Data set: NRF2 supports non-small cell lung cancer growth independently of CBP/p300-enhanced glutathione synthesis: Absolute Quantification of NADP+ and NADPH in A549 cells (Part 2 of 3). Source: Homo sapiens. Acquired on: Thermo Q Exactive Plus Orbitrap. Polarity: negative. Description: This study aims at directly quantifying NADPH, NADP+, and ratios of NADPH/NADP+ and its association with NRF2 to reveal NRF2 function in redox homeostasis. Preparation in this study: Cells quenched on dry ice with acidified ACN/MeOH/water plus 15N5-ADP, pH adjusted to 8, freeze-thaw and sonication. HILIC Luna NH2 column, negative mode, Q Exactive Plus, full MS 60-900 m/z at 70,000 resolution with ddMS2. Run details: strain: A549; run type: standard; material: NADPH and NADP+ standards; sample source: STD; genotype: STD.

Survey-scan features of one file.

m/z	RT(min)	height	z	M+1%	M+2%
74.989	0.41	9.6e4	-	-	-
141.030	0.41	6.9e4	-	-	-
468.286	0.41	6.6e4	-	-	-
315.058	0.41	6.4e4	-	-	-
417.322	0.41	6.0e4	-	-	-
161.046	0.41	5.7e4	-	-	-
462.117	0.41	5.7e4	-	-	-
480.957	0.41	5.0e4	-	-	-
385.002	0.41	4.8e4	-	-	-
295.155	0.41	4.8e4	-	-	-
213.150	0.41	4.3e4	-	-	-
456.996	0.41	9.1e5	1	14	-
297.047	0.41	6.6e5	-	-	-
285.065	0.41	6.4e5	-	-	-
360.977	0.41	4.6e5	1	10	-
300.080	0.41	2.6e5	-	-	-
299.025	0.41	2.5e5	-	-	-
373.046	0.41	1.6e5	-	-	-
282.066	0.41	1.4e5	-	-	-
445.187	0.41	1.2e5	1	29	-
321.063	0.41	6.4e4	-	-	-
441.018	0.41	6.0e4	-	-	-
359.048	0.41	5.9e4	-	-	-
540.002	0.41	5.1e4	-	-	-
226.007	0.41	5.0e4	-	-	-
220.990	0.41	4.8e4	-	-	-
420.251	0.41	4.8e4	-	-	-
301.002	0.41	4.6e4	-	-	-
556.944	0.41	4.5e4	-	-	-
209.013	0.41	4.2e4	-	-	-
434.266	0.42	3.2e5	1	25	-
532.982	0.42	1.7e5	-	-	-
442.980	0.42	1.5e5	-	-	-
614.985	0.42	1.0e5	-	-	-
220.011	0.42	8.7e4	-	-	-
151.007	0.42	6.5e4	-	-	-
287.062	0.42	5.5e4	-	-	-
421.155	0.42	5.2e4	-	-	-
343.170	0.42	4.4e4	-	-	-
525.343	0.42	3.4e4	-	-	-
135.971	0.42	1.3e6	-	-	-
298.046	0.42	1.4e5	-	-	-
221.049	0.42	1.2e5	-	-	-
242.039	0.42	7.2e4	-	-	-
250.145	0.42	7.0e4	-	-	-
167.038	0.42	6.7e4	-	-	-
301.060	0.42	6.4e4	-	-	-
437.241	0.42	5.7e4	-	-	-
216.973	0.42	4.2e4	-	-	-
204.983	0.42	4.1e4	-	-	-
365.032	0.42	3.6e4	-	-	-
217.039	0.42	3.5e4	-	-	-
149.010	0.43	6.4e5	-	-	-
445.200	0.43	1.5e5	-	-	-
177.077	0.43	1.4e5	-	-	-
217.034	0.43	5.4e4	-	-	-
226.061	0.43	5.3e4	-	-	-
383.014	0.43	4.5e4	-	-	-
138.934	0.43	4.2e4	-	-	-
150.009	0.43	7.8e4	-	-	-
243.036	0.43	7.1e4	-	-	-
203.030	0.43	4.0e4	-	-	-
165.041	0.44	7.2e5	1	6	-
286.065	0.44	6.4e4	-	-	-
74.990	0.44	5.2e4	-	-	-
103.040	0.44	4.6e4	-	-	-
61.990	0.44	4.2e4	-	-	-
118.030	0.44	4.1e4	-	-	-
720.949	0.44	3.6e4	-	-	-
73.030	0.44	6.1e5	-	-	-
225.062	0.44	3.7e5	-	-	-
157.054	0.44	1.1e5	-	-	-
166.041	0.44	9.0e4	-	-	-
71.041	0.44	4.4e4	-	-	-
71.014	0.44	3.1e4	-	-	-
167.021	0.45	5.6e4	-	-	-
174.112	0.45	3.7e4	-	-	-
509.313	0.45	3.2e4	-	-	-
252.151	0.45	5.9e4	-	-	-
300.026	0.45	5.8e4	-	-	-
163.040	0.45	5.2e4	-	-	-
417.156	0.45	4.5e4	-	-	-
397.108	0.45	4.0e4	-	-	-
293.946	0.45	3.5e4	-	-	-
112.041	0.45	3.2e4	-	-	-
227.041	0.46	1.2e5	-	-	-
167.038	0.46	4.6e4	-	-	-
234.983	0.46	3.9e4	-	-	-
159.066	0.46	3.0e4	-	-	-
253.217	0.46	3.0e4	-	-	-
99.045	0.46	2.7e4	-	-	-
94.981	0.46	9.7e5	-	-	-
239.033	0.46	5.0e5	1	9	-
149.001	0.46	9.7e4	-	-	-
133.078	0.46	5.2e4	-	-	-
119.035	0.46	3.8e4	-	-	-
157.944	0.46	3.3e4	-	-	-
118.970	0.47	3.8e4	-	-	-
114.934	0.47	3.5e4	-	-	-
273.883	0.47	2.6e4	-	-	-
